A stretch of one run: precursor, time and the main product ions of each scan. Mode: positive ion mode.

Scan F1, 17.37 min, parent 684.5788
m/z=429.0420, intensity=100
m/z=430.0110, intensity=30
m/z=355.0668, intensity=21
m/z=430.9980, intensity=9
m/z=356.0493, intensity=8
m/z=268.9574, intensity=6
m/z=358.9873, intensity=6
m/z=359.8418, intensity=5
m/z=324.9935, intensity=4
m/z=374.7172, intensity=4
m/z=374.3333, intensity=3
m/z=284.9588, intensity=3
m/z=360.8910, intensity=3
m/z=269.9373, intensity=3
m/z=666.5201, intensity=3
m/z=357.1005, intensity=2
m/z=374.9680, intensity=2
m/z=342.9420, intensity=2

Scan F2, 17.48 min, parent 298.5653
m/z=241.1545, intensity=100
m/z=281.1296, intensity=90
m/z=133.0450, intensity=79
m/z=228.8032, intensity=79
m/z=130.9594, intensity=77
m/z=253.1826, intensity=72
m/z=206.8345, intensity=60
m/z=282.1782, intensity=59
m/z=117.0527, intensity=55
m/z=261.0844, intensity=54
m/z=250.7954, intensity=51
m/z=157.1769, intensity=49
m/z=240.1586, intensity=43
m/z=184.0842, intensity=35
m/z=152.1468, intensity=34
m/z=185.0845, intensity=33
m/z=186.8663, intensity=31
m/z=212.0532, intensity=30

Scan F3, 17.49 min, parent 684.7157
m/z=429.0044, intensity=100
m/z=430.0121, intensity=28
m/z=355.0289, intensity=24
m/z=431.0116, intensity=13
m/z=358.9335, intensity=6
m/z=355.9877, intensity=5
m/z=268.9447, intensity=5
m/z=284.9479, intensity=5
m/z=360.8703, intensity=4
m/z=360.0042, intensity=4
m/z=666.6655, intensity=3
m/z=356.9716, intensity=3
m/z=393.7952, intensity=3
m/z=445.0411, intensity=3
m/z=324.9366, intensity=2
m/z=374.3001, intensity=2
m/z=327.0326, intensity=2

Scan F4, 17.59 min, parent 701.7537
m/z=683.4569, intensity=100
m/z=233.1379, intensity=54
m/z=588.4212, intensity=52
m/z=309.2634, intensity=51
m/z=483.2300, intensity=45
m/z=475.2665, intensity=36
m/z=684.4202, intensity=33
m/z=444.8512, intensity=33
m/z=674.3160, intensity=32
m/z=367.2013, intensity=29
m/z=445.2601, intensity=28
m/z=349.1915, intensity=28
m/z=251.2430, intensity=27
m/z=504.1229, intensity=27
m/z=297.1703, intensity=25
m/z=454.4175, intensity=25
m/z=675.4094, intensity=24
m/z=255.1672, intensity=23

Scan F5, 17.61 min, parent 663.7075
m/z=607.3124, intensity=100
m/z=551.2820, intensity=97
m/z=552.2740, intensity=46
m/z=608.2930, intensity=36
m/z=495.2849, intensity=33
m/z=496.2331, intensity=19
m/z=543.3430, intensity=6
m/z=283.3365, intensity=4
m/z=497.2552, intensity=4
m/z=489.4002, intensity=4
m/z=553.3395, intensity=4
m/z=544.3434, intensity=3
m/z=241.1666, intensity=3
m/z=405.3210, intensity=3
m/z=227.1752, intensity=3
m/z=269.2964, intensity=3
m/z=651.6948, intensity=2
m/z=647.3111, intensity=2

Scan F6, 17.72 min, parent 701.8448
m/z=503.1772, intensity=100
m/z=534.6737, intensity=99
m/z=683.3954, intensity=83
m/z=588.2972, intensity=78
m/z=309.1070, intensity=72
m/z=685.1372, intensity=71
m/z=680.3781, intensity=69
m/z=684.3620, intensity=62
m/z=655.8372, intensity=54
m/z=447.3244, intensity=54
m/z=681.5141, intensity=51
m/z=515.3471, intensity=51
m/z=689.3536, intensity=50
m/z=656.3722, intensity=49
m/z=621.3828, intensity=49
m/z=632.4221, intensity=48
m/z=389.2197, intensity=48
m/z=541.0220, intensity=48

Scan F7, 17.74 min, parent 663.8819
m/z=607.2973, intensity=100
m/z=551.2770, intensity=82
m/z=552.2755, intensity=41
m/z=608.3215, intensity=30
m/z=495.2142, intensity=15
m/z=496.2503, intensity=14
m/z=543.4396, intensity=6
m/z=549.3126, intensity=6
m/z=647.3663, intensity=5
m/z=646.5369, intensity=4
m/z=607.8380, intensity=4
m/z=497.2390, intensity=4
m/z=609.3394, intensity=3
m/z=227.2285, intensity=3
m/z=269.1792, intensity=2
m/z=645.6349, intensity=2
m/z=661.4081, intensity=2
m/z=606.8113, intensity=2

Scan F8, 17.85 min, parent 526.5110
m/z=509.3159, intensity=100
m/z=327.1611, intensity=89
m/z=510.3537, intensity=17
m/z=328.1644, intensity=10
m/z=510.0169, intensity=9
m/z=283.2231, intensity=8
m/z=177.0763, intensity=7
m/z=508.2729, intensity=6
m/z=511.2697, intensity=5
m/z=227.1768, intensity=5
m/z=504.1540, intensity=5
m/z=506.8294, intensity=4
m/z=386.7253, intensity=4
m/z=508.4975, intensity=4
m/z=315.0426, intensity=4
m/z=388.7774, intensity=3
m/z=447.3635, intensity=3
m/z=507.4094, intensity=3

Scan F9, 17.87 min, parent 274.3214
m/z=256.2214, intensity=100
m/z=254.1857, intensity=53
m/z=255.1707, intensity=14
m/z=102.1371, intensity=13
m/z=106.1002, intensity=13
m/z=257.2554, intensity=12
m/z=212.2184, intensity=12
m/z=254.7944, intensity=10
m/z=144.0406, intensity=9
m/z=118.1014, intensity=8
m/z=256.9423, intensity=6
m/z=252.7455, intensity=6
m/z=230.1496, intensity=5
m/z=244.2713, intensity=5
m/z=252.9338, intensity=4
m/z=251.7750, intensity=4
m/z=228.2353, intensity=4
m/z=233.7407, intensity=3

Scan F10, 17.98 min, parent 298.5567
m/z=279.9987, intensity=100
m/z=279.2415, intensity=59
m/z=180.0562, intensity=51
m/z=276.0713, intensity=36
m/z=281.0287, intensity=36
m/z=250.7897, intensity=34
m/z=278.8369, intensity=34
m/z=133.0641, intensity=33
m/z=187.0244, intensity=31
m/z=271.2406, intensity=30
m/z=185.9505, intensity=28
m/z=150.1156, intensity=25
m/z=173.1155, intensity=23
m/z=151.1782, intensity=22
m/z=265.1781, intensity=21
m/z=277.3033, intensity=19
m/z=240.9595, intensity=19
m/z=280.1619, intensity=18

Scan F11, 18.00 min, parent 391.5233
m/z=293.2029, intensity=100
m/z=253.1779, intensity=77
m/z=251.1519, intensity=53
m/z=294.2156, intensity=27
m/z=197.1218, intensity=18
m/z=183.1557, intensity=16
m/z=279.1096, intensity=14
m/z=321.2717, intensity=13
m/z=138.9933, intensity=13
m/z=265.1536, intensity=12
m/z=149.0055, intensity=12
m/z=291.2002, intensity=10
m/z=209.1257, intensity=10
m/z=237.1492, intensity=10
m/z=171.1582, intensity=10
m/z=249.1511, intensity=10
m/z=211.1002, intensity=9
m/z=155.1185, intensity=9

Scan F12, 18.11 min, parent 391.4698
m/z=293.2166, intensity=100
m/z=253.1495, intensity=54
m/z=251.1404, intensity=41
m/z=197.1269, intensity=22
m/z=139.1400, intensity=20
m/z=279.1723, intensity=17
m/z=294.1976, intensity=14
m/z=183.0850, intensity=14
m/z=155.1833, intensity=11
m/z=265.1939, intensity=10
m/z=291.1702, intensity=9
m/z=223.0966, intensity=9
m/z=148.9928, intensity=9
m/z=321.1834, intensity=8
m/z=377.2248, intensity=8
m/z=213.1334, intensity=7
m/z=375.3195, intensity=7
m/z=249.1144, intensity=6

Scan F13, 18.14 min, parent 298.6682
m/z=279.9748, intensity=100
m/z=280.2076, intensity=88
m/z=279.0942, intensity=70
m/z=185.9860, intensity=66
m/z=133.1472, intensity=39
m/z=281.1129, intensity=32
m/z=275.7842, intensity=32
m/z=273.7509, intensity=32
m/z=278.2366, intensity=30
m/z=187.1000, intensity=26
m/z=180.0060, intensity=25
m/z=159.0531, intensity=23
m/z=239.1782, intensity=21
m/z=151.1158, intensity=20
m/z=263.1343, intensity=20
m/z=125.0218, intensity=18
m/z=277.0923, intensity=18
m/z=262.8340, intensity=17

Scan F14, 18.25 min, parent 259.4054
m/z=241.8321, intensity=100
m/z=235.7304, intensity=95
m/z=174.0479, intensity=78
m/z=236.7323, intensity=38
m/z=212.9865, intensity=37
m/z=241.2777, intensity=19
m/z=239.7634, intensity=19
m/z=188.0360, intensity=17
m/z=240.2861, intensity=17
m/z=187.1780, intensity=14
m/z=184.2093, intensity=13
m/z=233.9592, intensity=10
m/z=230.8592, intensity=9
m/z=175.1465, intensity=9
m/z=216.8342, intensity=8
m/z=239.9967, intensity=8
m/z=214.0844, intensity=6
m/z=243.9366, intensity=6

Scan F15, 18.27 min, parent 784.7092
m/z=685.5573, intensity=100
m/z=509.1918, intensity=57
m/z=684.4625, intensity=51
m/z=767.5303, intensity=50
m/z=736.5347, intensity=50
m/z=683.4688, intensity=49
m/z=683.6542, intensity=48
m/z=715.8199, intensity=47
m/z=554.5663, intensity=45
m/z=764.9380, intensity=44
m/z=502.2860, intensity=43
m/z=613.3959, intensity=41
m/z=765.3595, intensity=39
m/z=654.5535, intensity=38
m/z=716.3624, intensity=37
m/z=501.1396, intensity=35
m/z=649.5827, intensity=35
m/z=766.3670, intensity=35

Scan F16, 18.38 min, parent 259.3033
m/z=235.8310, intensity=100
m/z=173.9729, intensity=78
m/z=241.8600, intensity=65
m/z=239.9507, intensity=47
m/z=216.9586, intensity=29
m/z=213.0811, intensity=22
m/z=231.9908, intensity=22
m/z=241.1386, intensity=19
m/z=236.8652, intensity=19
m/z=242.7949, intensity=18
m/z=187.0529, intensity=17
m/z=230.8639, intensity=17
m/z=239.1417, intensity=17
m/z=214.0633, intensity=17
m/z=119.0215, intensity=16
m/z=249.7413, intensity=15
m/z=199.9727, intensity=15
m/z=217.2017, intensity=14

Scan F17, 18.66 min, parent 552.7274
m/z=361.8698, intensity=100
m/z=493.9281, intensity=27
m/z=492.0080, intensity=24
m/z=492.3727, intensity=23
m/z=523.0496, intensity=21
m/z=523.6713, intensity=21
m/z=471.7537, intensity=20
m/z=490.8639, intensity=19
m/z=491.2359, intensity=17
m/z=523.3951, intensity=17
m/z=494.7285, intensity=16
m/z=491.5487, intensity=16
m/z=492.7097, intensity=15
m/z=359.9192, intensity=13
m/z=362.8663, intensity=13
m/z=478.8061, intensity=11
m/z=493.3269, intensity=10
m/z=511.0535, intensity=10

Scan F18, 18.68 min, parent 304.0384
m/z=280.7970, intensity=100
m/z=281.7971, intensity=15
m/z=276.7980, intensity=11
m/z=278.7839, intensity=11
m/z=286.1580, intensity=5
m/z=275.8350, intensity=4
m/z=244.2192, intensity=4
m/z=277.3146, intensity=3
m/z=236.8404, intensity=3
m/z=245.1270, intensity=3
m/z=284.0338, intensity=3
m/z=241.9758, intensity=3
m/z=282.2048, intensity=2
m/z=227.1608, intensity=2
m/z=242.2727, intensity=2

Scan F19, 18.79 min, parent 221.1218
m/z=200.9827, intensity=100
m/z=201.9481, intensity=23
m/z=203.9493, intensity=10
m/z=218.9116, intensity=7
m/z=196.8217, intensity=6
m/z=203.0469, intensity=6
m/z=150.9592, intensity=6
m/z=179.9594, intensity=5
m/z=147.0530, intensity=5
m/z=119.1104, intensity=5
m/z=111.0536, intensity=4
m/z=118.0155, intensity=4
m/z=137.0773, intensity=4
m/z=176.9907, intensity=4
m/z=199.9596, intensity=3
m/z=159.8343, intensity=3
m/z=162.1154, intensity=3
m/z=173.1008, intensity=2

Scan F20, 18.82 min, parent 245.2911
m/z=227.0680, intensity=100
m/z=199.1157, intensity=50
m/z=172.9797, intensity=50
m/z=159.1432, intensity=31
m/z=171.1087, intensity=28
m/z=170.0047, intensity=28
m/z=185.1076, intensity=28
m/z=217.1095, intensity=26
m/z=209.1308, intensity=23
m/z=215.1507, intensity=22
m/z=175.0408, intensity=22
m/z=187.0748, intensity=22
m/z=189.0272, intensity=20
m/z=147.0212, intensity=17
m/z=165.0745, intensity=16
m/z=200.0535, intensity=14
m/z=143.0233, intensity=13
m/z=182.9957, intensity=12

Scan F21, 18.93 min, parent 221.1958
m/z=200.9053, intensity=100
m/z=191.1129, intensity=20
m/z=185.1342, intensity=17
m/z=201.8062, intensity=14
m/z=188.9592, intensity=14
m/z=122.0831, intensity=12
m/z=177.9789, intensity=11
m/z=201.9674, intensity=10
m/z=172.8647, intensity=10
m/z=195.9284, intensity=9
m/z=118.0418, intensity=9
m/z=137.0840, intensity=7
m/z=204.8342, intensity=7
m/z=219.0143, intensity=7
m/z=193.0143, intensity=6
m/z=149.0278, intensity=6
m/z=203.1330, intensity=5
m/z=146.9904, intensity=5

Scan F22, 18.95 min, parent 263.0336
m/z=245.1513, intensity=100
m/z=227.1058, intensity=77
m/z=199.1124, intensity=65
m/z=189.0533, intensity=50
m/z=177.0029, intensity=47
m/z=161.1120, intensity=46
m/z=217.1608, intensity=38
m/z=185.2046, intensity=36
m/z=207.0602, intensity=33
m/z=159.1970, intensity=28
m/z=235.1001, intensity=25
m/z=157.1391, intensity=24
m/z=173.0625, intensity=24
m/z=175.1305, intensity=23
m/z=205.0656, intensity=22
m/z=234.0050, intensity=20
m/z=143.1479, intensity=20
m/z=203.1825, intensity=19

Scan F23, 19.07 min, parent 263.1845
m/z=227.0672, intensity=100
m/z=245.1237, intensity=98
m/z=199.1112, intensity=48
m/z=217.0903, intensity=44
m/z=173.1322, intensity=32
m/z=159.0688, intensity=29
m/z=189.1351, intensity=29
m/z=209.1777, intensity=29
m/z=149.0845, intensity=23
m/z=195.0492, intensity=22
m/z=185.1000, intensity=22
m/z=145.0836, intensity=21
m/z=181.0997, intensity=15
m/z=207.0959, intensity=15
m/z=171.0789, intensity=14
m/z=246.0291, intensity=14
m/z=177.0980, intensity=14
m/z=143.1027, intensity=13

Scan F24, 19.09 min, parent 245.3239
m/z=227.0836, intensity=100
m/z=199.0942, intensity=62
m/z=217.1207, intensity=59
m/z=185.1140, intensity=57
m/z=201.2333, intensity=44
m/z=189.1006, intensity=38
m/z=203.0629, intensity=33
m/z=159.0610, intensity=33
m/z=187.1468, intensity=29
m/z=173.1142, intensity=28
m/z=175.1138, intensity=25
m/z=147.1270, intensity=18
m/z=197.1029, intensity=17
m/z=142.9787, intensity=16
m/z=209.0836, intensity=16
m/z=171.0391, intensity=15
m/z=131.0789, intensity=15
m/z=161.1319, intensity=13

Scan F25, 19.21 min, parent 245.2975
m/z=227.0659, intensity=100
m/z=199.1652, intensity=90
m/z=185.1035, intensity=81
m/z=203.0783, intensity=70
m/z=217.1213, intensity=62
m/z=187.1480, intensity=53
m/z=189.1279, intensity=50
m/z=173.0775, intensity=44
m/z=157.0867, intensity=42
m/z=171.0027, intensity=40
m/z=143.1020, intensity=40
m/z=175.0942, intensity=37
m/z=133.0504, intensity=36
m/z=159.1516, intensity=33
m/z=201.2022, intensity=32
m/z=149.0795, intensity=30
m/z=123.1135, intensity=25
m/z=178.0253, intensity=23

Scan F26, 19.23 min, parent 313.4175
m/z=239.2721, intensity=100
m/z=294.2178, intensity=81
m/z=253.0857, intensity=73
m/z=271.2716, intensity=61
m/z=268.1785, intensity=60
m/z=165.1442, intensity=59
m/z=123.0336, intensity=54
m/z=183.0527, intensity=50
m/z=221.2777, intensity=49
m/z=135.0841, intensity=47
m/z=119.1451, intensity=47
m/z=258.2091, intensity=45
m/z=221.0845, intensity=44
m/z=241.9596, intensity=42
m/z=280.2793, intensity=41
m/z=298.8028, intensity=37
m/z=257.1810, intensity=32
m/z=163.1464, intensity=31

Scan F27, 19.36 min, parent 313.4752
m/z=123.0840, intensity=100
m/z=277.1763, intensity=67
m/z=109.0968, intensity=65
m/z=238.9638, intensity=54
m/z=283.9905, intensity=49
m/z=135.1097, intensity=48
m/z=296.9592, intensity=42
m/z=285.1979, intensity=42
m/z=245.0531, intensity=41
m/z=257.1779, intensity=39
m/z=190.8343, intensity=29
m/z=189.2094, intensity=22
m/z=138.0838, intensity=19
m/z=159.1156, intensity=17
m/z=213.9937, intensity=16
m/z=137.0851, intensity=16
m/z=280.9892, intensity=14
m/z=221.1138, intensity=11

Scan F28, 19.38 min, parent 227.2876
m/z=186.9261, intensity=100
m/z=209.1627, intensity=49
m/z=197.1413, intensity=48
m/z=184.8201, intensity=40
m/z=199.1920, intensity=38
m/z=167.1150, intensity=32
m/z=135.0509, intensity=29
m/z=185.1827, intensity=28
m/z=181.1468, intensity=26
m/z=174.9901, intensity=22
m/z=184.0537, intensity=22
m/z=200.1779, intensity=17
m/z=143.0218, intensity=16
m/z=185.0031, intensity=14
m/z=149.1158, intensity=11
m/z=207.8340, intensity=10
m/z=171.0952, intensity=9
m/z=197.8036, intensity=8

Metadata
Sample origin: Fungi
Mass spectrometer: amaZon X
Preparation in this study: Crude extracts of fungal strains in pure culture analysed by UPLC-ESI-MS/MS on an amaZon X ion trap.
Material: crude extract of pure fungal culture
Setting: root endosphere isolate
Method: UPLC-ESI-MS/MS, amaZon X
Study: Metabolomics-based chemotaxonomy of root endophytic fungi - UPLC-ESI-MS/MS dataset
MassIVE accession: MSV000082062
